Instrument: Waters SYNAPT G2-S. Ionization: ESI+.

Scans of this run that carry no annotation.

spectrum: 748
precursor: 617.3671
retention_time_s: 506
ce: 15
# m/z|intensité
133.085|7.8
243.120|8.0
262.074|10.1
309.725|8.3
316.855|7.5
344.845|11.2
396.142|11.2
397.357|9.6
413.839|9.6
416.853|7.3
480.503|7.0
481.192|8.0
497.769|7.8
525.994|10.6
533.955|34.3
551.294|7.3
613.010|7.3
617.367|100.0

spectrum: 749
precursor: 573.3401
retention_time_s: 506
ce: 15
# m/z|intensité
164.919|2.8
184.890|4.0
222.906|2.2
234.196|2.0
317.191|2.2
333.164|2.5
358.194|2.5
377.066|2.6
420.150|2.4
447.469|2.1
461.680|2.6
483.001|2.6
504.670|2.2
506.508|2.9
539.985|2.3
550.989|2.3
553.748|2.5
573.340|100.0

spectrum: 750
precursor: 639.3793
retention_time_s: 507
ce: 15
# m/z|intensité
248.209|19.9
308.841|13.3
322.929|18.4
332.818|16.4
357.093|15.8
378.207|12.8
388.764|12.3
463.303|15.5
494.273|13.3
504.740|12.3
514.311|26.1
551.339|17.4
565.351|16.9
568.304|14.3
608.180|12.8
620.359|17.4
625.349|14.3
639.377|100.0

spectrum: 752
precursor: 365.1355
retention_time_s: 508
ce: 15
# m/z|intensité
147.184|47.7
168.162|78.2
169.187|57.4
171.891|58.6
175.174|66.0
187.151|59.9
193.084|56.2
208.884|63.5
211.169|47.7
213.153|70.8
248.083|95.3
284.344|79.4
307.204|52.5
315.149|64.7
325.976|80.6
326.991|61.1
351.748|48.9
365.135|100.0

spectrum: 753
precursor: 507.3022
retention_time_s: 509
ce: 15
# m/z|intensité
112.048|10.1
126.065|14.9
147.082|14.3
231.055|14.0
241.173|11.7
289.062|9.1
326.837|9.1
333.168|9.4
377.194|9.1
404.784|9.7
441.171|12.0
467.889|9.7
470.512|11.7
484.331|19.2
493.466|10.1
502.816|9.4
507.295|100.0
507.309|77.7

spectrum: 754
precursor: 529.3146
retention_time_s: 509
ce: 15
# m/z|intensité
131.089|18.3
164.928|11.8
166.988|10.7
183.161|9.9
184.886|9.5
203.181|11.4
284.793|10.7
377.204|13.0
412.076|9.5
412.307|8.8
436.861|11.1
457.276|16.8
479.207|14.5
500.970|11.4
517.471|13.0
525.252|10.3
529.312|92.5
529.322|100.0

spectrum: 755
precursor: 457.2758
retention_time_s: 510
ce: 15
# m/z|intensité
313.161|0.7
457.276|100.0

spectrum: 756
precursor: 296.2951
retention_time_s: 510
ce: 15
# m/z|intensité
174.051|51.7
181.093|51.7
187.098|51.7
255.153|100.0
256.124|51.7

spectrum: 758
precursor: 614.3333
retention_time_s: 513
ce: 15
# m/z|intensité
166.217|6.4
269.139|3.4
321.316|3.9
363.853|5.8
394.665|3.7
402.038|3.4
427.245|3.6
431.098|3.2
449.234|6.3
533.459|3.0
534.312|3.0
554.800|3.9
572.361|3.9
587.783|3.4
599.584|4.0
606.519|3.9
612.811|3.7
614.335|100.0

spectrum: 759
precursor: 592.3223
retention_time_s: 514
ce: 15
# m/z|intensité
141.873|3.0
184.887|3.5
287.144|4.2
288.160|2.8
307.917|4.0
311.704|3.6
331.178|2.8
338.841|3.1
339.168|3.2
365.822|2.8
414.890|2.8
419.221|6.7
433.237|3.5
433.248|3.6
435.237|2.8
551.621|3.0
574.329|3.1
592.322|100.0

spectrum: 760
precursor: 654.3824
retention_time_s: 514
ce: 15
# m/z|intensité
184.890|6.9
208.933|4.4
222.907|5.2
237.077|4.4
247.086|3.9
419.727|4.1
467.903|17.5
489.857|5.4
521.951|5.6
551.802|4.5
593.373|4.2
594.821|8.9
610.343|5.0
625.117|4.2
625.367|5.0
634.852|5.2
635.710|5.8
654.382|100.0

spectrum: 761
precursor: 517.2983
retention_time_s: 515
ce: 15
# m/z|intensité
140.080|42.4
222.908|100.0
226.909|40.8
231.098|40.8
295.075|49.0
306.835|51.0
325.785|44.9
338.850|40.8
350.324|40.8
427.304|49.0
436.228|57.1
461.289|93.8
478.477|69.4
481.170|40.8
482.252|73.4
508.404|61.2
514.137|69.4
517.298|95.4
